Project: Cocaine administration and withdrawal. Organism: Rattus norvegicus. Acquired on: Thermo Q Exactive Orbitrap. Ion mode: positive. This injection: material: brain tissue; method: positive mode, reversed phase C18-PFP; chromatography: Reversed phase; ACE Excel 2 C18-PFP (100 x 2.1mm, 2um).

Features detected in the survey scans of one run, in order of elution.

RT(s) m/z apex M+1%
158 956.3 9.4e4 -
158 312.3 4.7e4 -
158 195.9 1.4e5 -
158 712.2 1.1e5 28
158 295.2 9.8e4 23
158 600.4 9.3e4 -
158 717.8 7.6e4 -
158 724.9 5.9e4 43
158 327.2 5.4e4 25
158 349.1 4.5e4 -
158 333.1 4.2e4 -
158 622.5 3.6e4 -
159 852.6 1.5e5 41
159 720.3 1.1e5 -
159 900.0 8.5e4 -
159 622.8 7.7e4 31
159 533.9 7.0e4 26
159 691.2 6.1e4 -
159 595.1 4.6e4 -
159 224.2 3.7e4 -
159 719.6 3.6e4 -
159 580.3 1.0e5 -
159 527.0 7.0e4 -
159 514.8 5.6e4 -
159 467.6 5.2e4 -
159 834.7 1.2e5 34
159 523.8 1.0e5 -
159 725.3 7.9e4 32
159 623.4 5.1e4 -
159 681.4 4.4e4 -
159 715.7 4.2e4 -
159 351.3 3.4e4 -
159 586.8 3.3e4 -
160 529.9 5.4e4 -
160 375.1 4.6e4 -
160 784.4 1.0e5 69
160 502.4 8.2e4 23
160 756.7 7.7e4 -
160 530.6 5.6e4 -
160 836.5 4.7e4 -
160 205.1 4.0e4 -
160 758.2 3.8e4 -
160 794.2 3.2e4 -
161 628.5 1.3e5 -
161 267.3 6.1e4 -
161 765.5 5.4e4 -
161 165.1 5.2e4 -
161 403.2 4.5e4 -
161 273.2 3.7e4 -
161 488.6 1.3e5 -
161 751.8 9.3e4 -
161 651.0 7.1e4 43
161 95.6 6.7e4 -
161 127.2 6.2e4 -
161 262.1 4.2e4 -
161 709.3 4.0e4 46
161 673.6 3.4e4 -
161 232.2 3.4e4 -
162 449.8 7.6e4 -
162 451.3 5.2e4 -
162 429.8 4.3e4 -
162 367.0 3.8e4 -
162 300.1 3.2e4 -
162 243.1 1.1e5 -
162 563.4 9.9e4 -
162 357.2 5.7e4 -
162 528.5 5.1e4 -
162 460.6 4.2e4 -
162 350.1 4.2e4 -
162 454.9 4.1e4 -
162 623.1 3.6e4 -
162 608.4 3.3e4 -
162 733.2 3.3e4 -
162 288.6 1.0e5 -
162 367.9 9.6e4 -
162 415.5 5.3e4 -
162 849.5 5.0e4 75
162 674.2 4.7e4 -
162 807.0 4.5e4 -
162 313.0 4.2e4 -
162 897.3 3.9e4 -
162 230.4 3.6e4 -
163 761.8 9.8e4 -
163 156.2 9.3e4 -
163 944.4 9.1e4 -
163 350.8 7.8e4 39
163 724.3 7.0e4 -
163 231.6 6.6e4 -
163 898.6 5.8e4 -
163 899.4 5.8e4 -
163 994.8 4.8e4 -
163 539.4 4.3e4 -
163 659.7 4.3e4 -
163 343.1 3.8e4 -
163 317.0 3.8e4 -
163 722.3 3.6e4 -
163 856.0 3.6e4 72
163 348.0 6.2e4 -
163 735.0 5.8e4 47
163 597.8 5.5e4 -
163 222.2 5.3e4 -
163 289.2 5.1e4 -
163 331.1 4.7e4 -
163 864.5 4.7e4 -
163 353.0 3.7e4 -
163 770.7 3.6e4 -
163 997.9 3.4e4 -
163 447.6 3.3e4 -
163 789.3 3.2e4 -
164 876.4 1.2e5 -
164 466.2 5.5e4 -
164 677.2 4.6e4 -
164 183.1 4.4e4 -
164 555.4 3.9e4 -
164 720.5 3.9e4 -
164 719.2 3.7e4 -
164 575.8 3.6e4 -
164 260.2 3.5e4 -
164 701.3 3.3e4 -
164 573.6 1.5e5 -
164 647.8 7.2e4 -
164 704.9 5.6e4 -
164 865.3 5.4e4 -
164 706.2 4.7e4 -
164 570.5 4.3e4 -
164 577.9 4.3e4 -
164 859.6 4.0e4 78
164 713.9 3.9e4 -
164 717.9 3.9e4 -
164 267.2 3.6e4 -
164 747.8 3.6e4 -
164 438.7 3.3e4 -
164 614.1 3.2e4 -
164 595.8 3.2e4 -
164 692.7 1.2e5 31
164 865.7 1.1e5 -
164 543.4 9.2e4 40
164 836.8 8.2e4 -
164 947.6 7.3e4 -
164 662.2 7.2e4 -
164 658.5 6.5e4 -
164 536.0 6.4e4 -
164 464.5 5.8e4 -
164 721.4 5.7e4 -
164 708.9 5.6e4 -
164 724.9 5.2e4 -
164 691.6 4.6e4 -
164 696.8 4.3e4 -
164 554.5 4.2e4 -
164 712.2 4.0e4 -
164 141.2 3.8e4 -
164 667.5 3.7e4 -
165 648.0 9.7e4 -
165 892.6 8.4e4 -
165 681.1 6.8e4 -
165 527.2 5.6e4 -
165 672.1 5.1e4 -
165 731.0 5.1e4 -
165 665.7 4.7e4 -
165 845.7 4.6e4 39
165 895.6 4.3e4 -
165 680.1 4.2e4 -
165 881.8 3.9e4 -
165 824.2 3.8e4 -
165 732.6 3.7e4 -
165 530.0 3.6e4 -
165 407.2 3.4e4 -
165 936.6 3.2e4 -
165 835.3 3.2e4 -
165 671.8 9.1e4 64
165 717.4 6.8e4 -
165 837.2 6.1e4 -
165 874.2 5.7e4 -
165 709.9 5.5e4 49
165 527.6 4.5e4 -
165 402.5 4.5e4 -
165 716.4 4.3e4 -
165 687.8 4.3e4 -
165 702.9 3.8e4 -
165 528.5 3.8e4 -
165 690.2 3.6e4 -
165 560.7 3.5e4 -
165 568.3 3.5e4 -
165 618.0 3.4e4 -
166 815.2 8.1e4 -
166 524.9 7.1e4 -
166 892.0 4.1e4 -
166 660.3 9.9e4 -
166 561.7 6.5e4 -
166 437.8 6.0e4 -
166 708.0 4.9e4 -
166 730.4 4.5e4 -
166 495.7 1.2e5 -
166 149.1 1.0e5 -
166 301.3 6.7e4 -
166 240.2 4.8e4 -
166 518.2 4.2e4 55
166 323.3 3.9e4 -
166 567.6 3.8e4 -
166 841.1 3.6e4 -
166 792.4 3.4e4 -
166 744.3 3.2e4 -
167 238.1 1.5e5 19
167 248.1 5.4e4 -
167 178.1 1.3e5 -
167 825.7 6.9e4 -
167 742.8 6.4e4 -
167 161.1 6.2e4 -
167 531.5 5.0e4 -
167 743.3 3.8e4 -
167 759.2 3.8e4 -
167 791.3 3.6e4 -
167 537.1 3.3e4 -
168 739.2 9.2e4 -
168 751.9 6.9e4 46
168 928.3 5.9e4 63
168 756.5 4.7e4 -
168 772.0 4.3e4 -
168 321.4 4.3e4 -
168 602.5 3.2e4 -
168 604.4 3.2e4 -
168 563.7 1.4e5 25
168 493.6 1.1e5 -
168 751.0 7.5e4 -
168 522.5 6.7e4 -
168 212.1 5.9e4 -
168 257.2 5.8e4 -
168 985.5 5.8e4 -
168 868.9 5.4e4 -
168 804.0 5.0e4 -
168 450.9 4.6e4 -
168 371.1 4.5e4 -
168 746.4 4.5e4 42
168 763.6 4.3e4 -
168 179.2 3.9e4 -
168 772.7 3.5e4 -
168 393.3 3.5e4 -
168 820.4 3.5e4 -
168 978.7 3.4e4 -
168 714.6 3.4e4 -
168 664.5 5.2e4 -
168 812.1 5.1e4 58
168 144.3 3.4e4 -
168 990.4 3.3e4 -
169 492.1 9.9e4 -
169 872.8 7.7e4 -
169 727.3 7.2e4 -
169 803.5 7.1e4 -
169 869.4 6.5e4 -
169 665.2 5.9e4 -
169 762.0 5.8e4 -
169 538.5 4.8e4 -
169 835.7 3.6e4 -
169 745.4 3.4e4 -
169 982.2 3.2e4 -
169 574.6 1.4e5 -
169 522.0 8.3e4 -
169 340.3 7.9e4 -
169 652.7 7.6e4 -
169 768.1 6.4e4 75
169 882.6 5.7e4 -
169 647.9 4.9e4 43
169 733.2 4.8e4 -
169 588.8 4.4e4 -
169 817.2 4.0e4 -
169 979.3 3.7e4 -
169 561.0 3.7e4 -
169 440.5 3.6e4 -
169 432.6 3.5e4 -
169 583.1 3.4e4 60
170 896.9 1.3e5 35
170 698.2 1.0e5 58
170 524.0 7.3e4 -
170 194.2 4.3e4 -
170 880.4 4.3e4 -
170 454.3 4.2e4 -
170 575.2 4.0e4 -
170 847.2 3.9e4 -
170 841.7 3.8e4 -
170 532.5 3.4e4 -
170 852.7 1.4e5 -
170 682.8 1.1e5 -
170 610.2 8.8e4 -
170 339.3 7.6e4 -
170 271.2 7.3e4 25
170 408.2 5.1e4 -
170 333.2 4.7e4 -
170 127.2 4.5e4 -
170 853.3 4.2e4 -
170 606.4 3.7e4 -
170 666.6 3.5e4 -
170 871.8 3.3e4 -
171 638.1 6.7e4 -
171 476.9 5.4e4 -
171 813.0 4.3e4 -
171 774.6 4.0e4 -
171 908.5 3.7e4 -
171 635.5 1.5e5 41
171 682.4 1.2e5 -
171 399.3 8.0e4 29
171 476.0 6.1e4 -
171 396.5 5.2e4 -
171 484.8 5.0e4 -
171 488.1 5.0e4 -
171 568.7 4.2e4 -
171 995.6 4.0e4 -
171 462.1 3.3e4 -
171 276.2 3.2e4 -
171 615.1 9.0e4 -
171 886.6 5.0e4 -
172 445.1 1.4e5 34
172 509.4 9.9e4 -
172 622.2 8.4e4 -
172 971.2 7.4e4 -
172 650.7 7.3e4 -
172 829.2 6.4e4 -
172 538.0 5.8e4 55
172 890.9 5.7e4 -
172 701.3 3.7e4 -
172 658.0 1.4e5 -
172 651.4 1.3e5 -
172 236.1 1.2e5 24
172 595.1 1.1e5 -
172 508.7 8.0e4 -
172 659.3 7.9e4 -
172 796.7 7.4e4 70
172 616.3 7.4e4 -
172 507.8 7.1e4 -
172 95.4 7.1e4 -
172 829.9 6.8e4 74
172 890.4 6.4e4 -
172 608.1 6.1e4 -
172 679.0 5.2e4 -
172 692.9 4.8e4 -
172 591.0 4.3e4 -
172 844.0 3.5e4 -
172 739.8 3.4e4 -
172 700.0 3.2e4 -
173 624.1 1.4e5 -
173 605.5 1.4e5 -
173 760.4 1.3e5 -
173 845.9 1.2e5 -
173 808.0 8.6e4 -
173 636.1 7.5e4 -
173 500.5 7.2e4 -
173 607.8 6.3e4 -
173 868.2 6.0e4 -
173 314.2 5.6e4 -
173 997.0 5.2e4 -
173 840.5 4.4e4 -
173 822.3 1.4e5 63
173 570.7 1.3e5 -
173 888.1 9.3e4 47
173 658.2 8.7e4 -
173 859.8 6.0e4 -
173 728.6 5.8e4 -
173 646.3 5.4e4 -
173 456.7 5.0e4 -
173 761.7 4.4e4 -
173 608.7 4.1e4 -
173 807.1 8.7e4 -
173 685.2 7.3e4 -
173 645.8 6.7e4 43
173 633.6 5.0e4 -
173 468.1 5.0e4 -
173 862.4 4.6e4 -
173 834.7 4.6e4 -
173 879.7 3.2e4 -
174 661.7 1.0e5 -
174 665.7 8.1e4 -
174 900.2 7.3e4 -
174 831.2 6.0e4 -
174 518.8 5.6e4 -
174 794.8 5.1e4 54
174 600.2 4.9e4 -
174 694.0 4.0e4 -
174 867.7 3.8e4 -
174 992.7 3.8e4 -
174 407.4 3.5e4 -
174 529.0 1.3e5 -
174 468.7 1.2e5 -
174 695.1 5.0e4 -
174 776.6 4.7e4 -
174 884.2 4.7e4 -
174 906.2 4.5e4 -
174 738.0 4.3e4 -
174 955.1 4.3e4 -
174 731.6 4.1e4 -
174 700.6 3.8e4 -
174 660.3 3.5e4 -
174 833.1 3.5e4 -
175 894.1 9.5e4 47
175 821.8 9.4e4 -
175 775.0 8.3e4 -
175 89.4 6.7e4 -
175 613.5 5.7e4 -
175 541.5 4.8e4 -
175 373.2 4.5e4 -
175 718.1 3.9e4 -
175 757.5 3.5e4 -
